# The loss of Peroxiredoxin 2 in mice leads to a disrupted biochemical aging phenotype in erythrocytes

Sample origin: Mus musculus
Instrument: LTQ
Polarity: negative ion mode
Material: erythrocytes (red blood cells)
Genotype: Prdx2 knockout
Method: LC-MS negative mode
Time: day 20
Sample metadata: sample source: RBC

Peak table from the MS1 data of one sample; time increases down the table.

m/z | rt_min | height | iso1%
258.8 | 0.13 | 9.6e2 | -
351.3 | 0.15 | 1.0e3 | -
222.1 | 0.16 | 1.4e3 | -
316.5 | 0.16 | 1.5e3 | -
278.3 | 0.17 | 1.1e3 | -
298.9 | 0.20 | 9.8e2 | -
244.2 | 0.23 | 1.1e3 | -
246.3 | 0.26 | 1.4e3 | -
294.6 | 0.32 | 9.9e2 | -
282.3 | 0.33 | 9.8e2 | -
246.0 | 0.36 | 1.4e3 | -
228.3 | 0.37 | 2.0e3 | -
206.1 | 0.47 | 1.3e3 | -
222.2 | 0.47 | 1.1e3 | -
244.5 | 0.48 | 1.8e3 | -
295.2 | 0.50 | 1.1e3 | -
342.9 | 0.53 | 1.4e3 | -
805.5 | 0.54 | 3.0e3 | -
823.3 | 0.54 | 1.5e3 | -
364.9 | 0.55 | 1.1e4 | 14
274.1 | 0.55 | 2.0e3 | -
344.9 | 0.55 | 1.1e3 | 28
604.8 | 0.56 | 4.0e3 | 21
796.5 | 0.56 | 3.2e3 | -
286.9 | 0.56 | 2.7e3 | -
805.1 | 0.56 | 2.1e3 | -
474.1 | 0.56 | 1.6e3 | -
324.7 | 0.56 | 1.5e3 | -
432.8 | 0.56 | 1.1e4 | -
309.0 | 0.56 | 3.5e3 | 24
369.1 | 0.56 | 2.2e3 | -
538.2 | 0.56 | 2.2e3 | -
716.5 | 0.56 | 1.4e3 | -
352.9 | 0.57 | 1.1e4 | -
191.0 | 0.57 | 1.1e4 | -
334.9 | 0.57 | 4.0e3 | -
422.1 | 0.57 | 2.2e3 | 14
272.1 | 0.57 | 1.8e3 | -
524.9 | 0.57 | 1.6e3 | 16
540.8 | 0.57 | 1.1e3 | -
240.2 | 0.57 | 9.5e2 | -
291.0 | 0.58 | 5.8e3 | 11
275.0 | 0.58 | 5.7e3 | 10
120.3 | 0.58 | 3.0e3 | -
636.3 | 0.58 | 3.0e3 | -
556.8 | 0.58 | 2.7e3 | -
376.8 | 0.58 | 2.2e3 | -
483.1 | 0.58 | 1.4e3 | -
286.1 | 0.58 | 1.2e3 | -
338.2 | 0.59 | 1.1e4 | -
522.0 | 0.59 | 1.0e4 | -
548.4 | 0.59 | 3.0e3 | -
300.8 | 0.59 | 2.0e3 | -
628.5 | 0.59 | 1.4e3 | -
332.4 | 0.59 | 1.0e3 | -
436.8 | 0.59 | 4.2e3 | -
372.9 | 0.59 | 2.0e3 | -
504.6 | 0.59 | 1.4e3 | -
273.1 | 0.59 | 1.1e3 | -
764.3 | 0.59 | 1.1e3 | -
460.6 | 0.60 | 1.3e4 | -
478.5 | 0.60 | 1.2e4 | -
289.0 | 0.60 | 9.0e3 | -
558.5 | 0.60 | 7.2e3 | -
451.8 | 0.60 | 5.7e3 | -
576.4 | 0.60 | 5.2e3 | -
435.8 | 0.60 | 4.9e3 | -
380.1 | 0.60 | 4.2e3 | -
461.9 | 0.60 | 2.8e3 | -
631.8 | 0.60 | 2.6e3 | -
582.7 | 0.60 | 2.6e3 | 15
257.2 | 0.60 | 2.1e3 | -
717.7 | 0.60 | 2.0e3 | 63
622.6 | 0.60 | 1.9e3 | -
349.1 | 0.60 | 1.7e3 | -
566.7 | 0.60 | 1.6e3 | -
204.1 | 0.60 | 1.5e3 | -
534.2 | 0.60 | 1.4e3 | -
246.9 | 0.60 | 1.3e3 | -
585.8 | 0.61 | 1.3e4 | -
454.7 | 0.61 | 1.2e4 | -
285.0 | 0.61 | 1.1e4 | -
269.1 | 0.61 | 1.0e4 | -
424.7 | 0.61 | 1.0e4 | -
366.8 | 0.61 | 7.9e3 | -
560.4 | 0.61 | 7.7e3 | -
333.9 | 0.61 | 6.8e3 | -
552.6 | 0.61 | 6.0e3 | 41
243.1 | 0.61 | 6.0e3 | -
490.6 | 0.61 | 5.9e3 | -
484.7 | 0.61 | 5.1e3 | -
533.8 | 0.61 | 4.7e3 | -
480.6 | 0.61 | 4.5e3 | -
658.3 | 0.61 | 3.6e3 | -
632.6 | 0.61 | 3.3e3 | -
387.0 | 0.61 | 3.2e3 | -
650.6 | 0.61 | 3.1e3 | -
402.1 | 0.61 | 2.8e3 | -
656.5 | 0.61 | 2.6e3 | -
579.0 | 0.61 | 2.4e3 | -
500.9 | 0.61 | 1.7e3 | -
728.0 | 0.61 | 1.7e3 | -
642.4 | 0.61 | 1.5e3 | -
620.5 | 0.61 | 1.5e3 | -
536.8 | 0.61 | 1.5e3 | -
725.7 | 0.61 | 1.3e3 | 20
748.3 | 0.61 | 1.3e3 | -
610.7 | 0.61 | 1.2e3 | -
888.9 | 0.61 | 1.2e3 | -
842.4 | 0.61 | 1.1e3 | -
555.8 | 0.61 | 1.1e3 | -
686.3 | 0.61 | 1.0e3 | -
417.0 | 0.61 | 1.0e3 | -
684.5 | 0.62 | 9.8e3 | -
187.1 | 0.62 | 8.4e3 | -
294.9 | 0.62 | 7.7e3 | -
522.8 | 0.62 | 4.3e3 | -
562.6 | 0.62 | 3.5e3 | -
781.7 | 0.62 | 2.9e3 | -
502.4 | 0.62 | 2.4e3 | -
330.5 | 0.62 | 2.3e3 | -
588.8 | 0.62 | 2.0e3 | -
500.1 | 0.62 | 1.9e3 | -
660.2 | 0.62 | 1.5e3 | -
648.0 | 0.62 | 1.4e3 | -
226.1 | 0.62 | 1.3e3 | -
735.4 | 0.62 | 1.2e3 | -
598.7 | 0.62 | 9.9e2 | -
755.8 | 0.62 | 9.7e2 | -
603.7 | 0.62 | 1.3e4 | -
114.5 | 0.62 | 1.0e4 | -
252.6 | 0.62 | 1.0e4 | -
683.7 | 0.62 | 5.1e3 | -
529.9 | 0.62 | 4.1e3 | -
839.6 | 0.62 | 1.9e3 | -
427.0 | 0.62 | 1.4e3 | -
278.2 | 0.62 | 1.2e3 | -
605.6 | 0.62 | 1.1e3 | -
399.0 | 0.62 | 1.0e3 | -
176.1 | 0.63 | 3.7e3 | -
156.2 | 0.63 | 2.0e3 | -
627.5 | 0.63 | 1.6e3 | -
663.2 | 0.63 | 1.6e3 | -
799.5 | 0.63 | 1.3e3 | -
160.1 | 0.64 | 8.7e3 | -
230.1 | 0.64 | 6.9e3 | -
904.5 | 0.64 | 4.0e3 | -
353.1 | 0.64 | 3.5e3 | -
914.0 | 0.64 | 1.7e3 | -
535.8 | 0.64 | 1.5e3 | -
234.2 | 0.64 | 1.3e3 | -
445.2 | 0.64 | 1.2e3 | -
401.2 | 0.64 | 1.2e3 | -
761.4 | 0.64 | 1.0e3 | -
244.0 | 0.64 | 1.1e4 | -
340.0 | 0.64 | 7.8e3 | -
293.8 | 0.64 | 6.7e3 | -
710.9 | 0.64 | 4.6e3 | 28
232.3 | 0.64 | 2.9e3 | -
258.0 | 0.64 | 2.9e3 | -
223.1 | 0.64 | 2.7e3 | -
419.1 | 0.64 | 1.3e3 | -
663.8 | 0.64 | 9.7e2 | -
354.2 | 0.65 | 1.3e4 | -
355.2 | 0.65 | 1.1e4 | -
327.1 | 0.65 | 1.0e4 | -
248.5 | 0.65 | 9.2e3 | -
168.1 | 0.65 | 5.3e3 | -
323.7 | 0.65 | 3.3e3 | -
301.5 | 0.66 | 1.2e4 | -
199.9 | 0.66 | 1.1e4 | -
410.2 | 0.66 | 8.8e3 | -
296.0 | 0.66 | 3.6e3 | -
174.0 | 0.66 | 2.1e3 | -
148.1 | 0.66 | 7.9e3 | -
717.7 | 0.68 | 1.3e4 | -
477.6 | 0.68 | 1.3e4 | -
560.5 | 0.68 | 1.2e4 | -
645.3 | 0.68 | 1.1e4 | -
298.7 | 0.68 | 1.1e4 | -
435.7 | 0.68 | 1.1e4 | -
131.2 | 0.68 | 9.6e3 | -
358.6 | 0.68 | 8.4e3 | -
779.9 | 0.68 | 8.4e3 | -
103.1 | 0.68 | 6.8e3 | -
373.7 | 0.68 | 6.5e3 | -
362.7 | 0.69 | 1.3e4 | -
737.2 | 0.69 | 1.3e4 | -
702.4 | 0.69 | 1.3e4 | -
723.9 | 0.69 | 1.3e4 | -
583.5 | 0.69 | 1.2e4 | -
378.5 | 0.69 | 1.2e4 | -
881.8 | 0.69 | 1.2e4 | -
544.8 | 0.69 | 1.2e4 | -
558.2 | 0.69 | 1.2e4 | -
628.3 | 0.69 | 1.2e4 | -
706.6 | 0.69 | 1.1e4 | -
326.7 | 0.69 | 1.1e4 | -
360.0 | 0.69 | 1.1e4 | -
788.6 | 0.69 | 9.1e3 | -
752.5 | 0.69 | 1.3e4 | -
683.8 | 0.69 | 1.3e4 | -
547.6 | 0.69 | 1.3e4 | -
437.7 | 0.69 | 1.3e4 | -
214.2 | 0.69 | 1.3e4 | -
839.3 | 0.69 | 1.2e4 | -
704.3 | 0.69 | 1.2e4 | 72
682.7 | 0.69 | 1.2e4 | -
750.3 | 0.69 | 1.2e4 | -
423.7 | 0.69 | 1.1e4 | -
898.9 | 0.69 | 1.1e4 | -
644.2 | 0.69 | 1.0e4 | -
617.9 | 0.69 | 9.5e3 | -
715.2 | 0.69 | 9.1e3 | -
879.6 | 0.69 | 8.1e3 | -
716.9 | 0.70 | 1.3e4 | -
224.1 | 0.70 | 1.3e4 | -
543.5 | 0.70 | 1.2e4 | -
576.6 | 0.70 | 1.2e4 | -
108.1 | 0.70 | 1.1e4 | -
546.9 | 0.70 | 1.1e4 | -
225.9 | 0.70 | 1.0e4 | -
740.3 | 0.70 | 9.8e3 | -
805.8 | 0.70 | 9.6e3 | -
867.1 | 0.70 | 9.3e3 | -
921.5 | 0.70 | 8.9e3 | -
865.7 | 0.70 | 8.8e3 | -
175.1 | 0.70 | 8.2e3 | -
872.8 | 0.70 | 7.1e3 | -
754.2 | 0.71 | 1.3e4 | -
168.2 | 0.71 | 1.3e4 | -
769.6 | 0.71 | 1.3e4 | -
840.2 | 0.71 | 1.2e4 | -
536.9 | 0.71 | 1.1e4 | -
740.9 | 0.71 | 1.1e4 | -
562.0 | 0.71 | 1.1e4 | -
458.8 | 0.71 | 1.0e4 | -
819.3 | 0.71 | 1.0e4 | -
794.6 | 0.71 | 1.0e4 | -
746.6 | 0.71 | 9.9e3 | -
828.4 | 0.71 | 9.7e3 | -
824.2 | 0.71 | 9.4e3 | -
227.1 | 0.71 | 9.2e3 | -
748.7 | 0.71 | 8.1e3 | -
863.9 | 0.71 | 6.8e3 | -
621.4 | 0.71 | 1.3e4 | -
519.7 | 0.71 | 1.2e4 | -
720.6 | 0.71 | 1.2e4 | -
451.3 | 0.71 | 1.2e4 | -
898.0 | 0.71 | 1.2e4 | -
901.6 | 0.71 | 1.1e4 | -
670.9 | 0.71 | 1.1e4 | -
755.7 | 0.71 | 1.1e4 | -
827.1 | 0.71 | 1.1e4 | -
790.4 | 0.71 | 1.0e4 | -
776.6 | 0.71 | 9.7e3 | -
713.0 | 0.71 | 9.7e3 | -
768.7 | 0.71 | 9.6e3 | -
859.3 | 0.71 | 9.5e3 | -
900.8 | 0.71 | 9.1e3 | -
174.2 | 0.71 | 8.8e3 | -
881.3 | 0.71 | 8.1e3 | -
777.7 | 0.71 | 8.0e3 | -
778.7 | 0.71 | 7.8e3 | -
220.2 | 0.71 | 7.2e3 | -
136.1 | 0.71 | 6.8e3 | -
313.9 | 0.72 | 1.3e4 | -
275.2 | 0.72 | 1.3e4 | -
587.5 | 0.72 | 1.3e4 | -
886.5 | 0.72 | 1.2e4 | -
634.8 | 0.72 | 1.2e4 | -
413.9 | 0.72 | 1.2e4 | -
375.8 | 0.72 | 1.1e4 | -
382.0 | 0.72 | 1.0e4 | -
559.7 | 0.72 | 9.9e3 | -
247.9 | 0.72 | 9.6e3 | -
718.5 | 0.72 | 9.5e3 | -
883.3 | 0.72 | 9.2e3 | -
501.1 | 0.72 | 9.2e3 | -
625.7 | 0.72 | 8.9e3 | -
116.2 | 0.72 | 7.7e3 | -
751.1 | 0.72 | 6.2e3 | -
729.6 | 0.73 | 1.3e4 | -
694.8 | 0.73 | 1.3e4 | -
677.9 | 0.73 | 8.5e3 | -
262.1 | 0.73 | 7.6e3 | -
577.0 | 0.73 | 7.4e3 | -
577.9 | 0.74 | 1.0e4 | -
117.2 | 0.74 | 8.1e3 | -
568.2 | 0.74 | 6.9e3 | -
128.2 | 0.74 | 5.0e3 | -
240.9 | 0.74 | 3.9e3 | -
258.9 | 0.75 | 3.2e3 | -
522.0 | 0.75 | 2.2e3 | -
234.2 | 0.75 | 2.0e3 | -
109.2 | 0.76 | 7.6e3 | -
249.2 | 0.76 | 6.5e3 | -
140.2 | 0.76 | 2.5e3 | -
237.2 | 0.76 | 1.8e3 | -
152.8 | 0.76 | 1.1e4 | -
393.0 | 0.76 | 6.3e3 | -
290.1 | 0.76 | 6.2e3 | -
155.2 | 0.76 | 5.5e3 | -
588.1 | 0.76 | 5.1e3 | -
377.1 | 0.76 | 5.1e3 | 37
439.0 | 0.76 | 4.1e3 | -
376.2 | 0.76 | 2.9e3 | -
181.1 | 0.76 | 2.8e3 | -
100.2 | 0.76 | 2.8e3 | -
401.1 | 0.76 | 2.8e3 | -
126.2 | 0.76 | 2.2e3 | -
193.1 | 0.76 | 2.0e3 | -
551.9 | 0.76 | 1.4e3 | -
416.8 | 0.77 | 7.9e3 | -
338.0 | 0.77 | 6.2e3 | -
401.0 | 0.77 | 3.2e3 | -
635.1 | 0.77 | 3.2e3 | -
304.3 | 0.77 | 2.9e3 | -
403.9 | 0.77 | 2.6e3 | 29
479.9 | 0.77 | 2.5e3 | -
191.2 | 0.77 | 2.5e3 | -
650.9 | 0.77 | 2.5e3 | -
156.2 | 0.77 | 2.0e3 | -
176.1 | 0.77 | 2.0e3 | -
612.7 | 0.78 | 9.0e3 | -
436.6 | 0.78 | 4.3e3 | -
336.0 | 0.78 | 2.8e3 | -
342.0 | 0.78 | 2.8e3 | -
316.6 | 0.78 | 1.5e3 | -
114.2 | 0.79 | 4.9e3 | -
337.1 | 0.79 | 1.9e3 | -
400.3 | 0.79 | 1.2e3 | -
352.2 | 0.79 | 1.3e3 | -
324.1 | 0.79 | 1.1e3 | -
253.2 | 0.80 | 9.3e3 | -
286.2 | 0.80 | 1.8e3 | -
368.2 | 0.80 | 1.7e3 | -
311.2 | 0.80 | 1.3e3 | -
206.1 | 0.80 | 1.2e3 | -
506.0 | 0.80 | 9.6e2 | -
206.9 | 0.81 | 3.9e3 | -
468.1 | 0.82 | 2.5e3 | -
273.9 | 0.82 | 1.2e3 | -
312.1 | 0.82 | 1.7e3 | -
260.2 | 0.82 | 1.2e3 | -
236.1 | 0.82 | 1.1e3 | -
382.0 | 0.82 | 9.7e2 | -
267.1 | 0.84 | 2.1e3 | -
385.6 | 0.84 | 1.1e3 | -
473.0 | 0.85 | 1.1e3 | -
333.3 | 0.85 | 1.0e3 | -
351.1 | 0.85 | 2.2e3 | -
524.1 | 0.85 | 1.2e3 | -
360.1 | 0.88 | 4.1e3 | 19
120.3 | 0.88 | 4.4e3 | -
258.7 | 0.88 | 1.0e3 | -
141.2 | 0.89 | 3.1e3 | -
344.5 | 0.89 | 1.3e3 | -
326.2 | 0.90 | 1.4e3 | -
282.4 | 0.90 | 1.1e3 | -
558.1 | 0.90 | 9.7e2 | -
321.2 | 0.91 | 1.5e3 | -
643.0 | 0.91 | 3.9e3 | 34
506.1 | 0.91 | 1.4e3 | 54
503.1 | 0.91 | 1.0e3 | -
205.1 | 0.93 | 1.7e3 | -
543.9 | 0.94 | 1.6e3 | 40
328.2 | 0.94 | 1.0e3 | -
485.1 | 0.95 | 1.3e3 | -
268.5 | 0.95 | 1.0e3 | -
263.8 | 0.95 | 8.2e3 | 29
178.1 | 0.95 | 2.5e3 | -
301.0 | 0.95 | 1.0e3 | -
360.0 | 0.96 | 2.2e3 | 36
316.8 | 0.96 | 1.4e3 | -
202.1 | 0.96 | 1.1e3 | -
224.1 | 0.97 | 2.3e3 | -
536.1 | 0.97 | 1.0e3 | 20
192.2 | 0.98 | 1.1e3 | -
335.1 | 0.98 | 2.0e3 | -
487.0 | 0.99 | 1.8e3 | 52
328.6 | 1.00 | 1.5e3 | -
127.1 | 1.01 | 8.3e3 | -
320.4 | 1.03 | 1.6e3 | -
110.2 | 1.03 | 1.1e3 | -
316.4 | 1.04 | 1.1e3 | -
258.9 | 1.04 | 1.1e3 | -
200.2 | 1.04 | 2.9e3 | -
434.1 | 1.04 | 2.2e3 | -
344.4 | 1.04 | 1.6e3 | -
204.1 | 1.06 | 1.5e3 | -
272.7 | 1.07 | 1.1e3 | -
261.4 | 1.08 | 9.7e2 | -
224.1 | 1.08 | 5.0e3 | -
239.1 | 1.08 | 1.2e3 | -
350.9 | 1.09 | 1.4e3 | -
144.3 | 1.10 | 5.2e3 | -
338.1 | 1.10 | 3.3e3 | 28
251.0 | 1.10 | 2.1e3 | -
220.5 | 1.10 | 1.3e3 | -
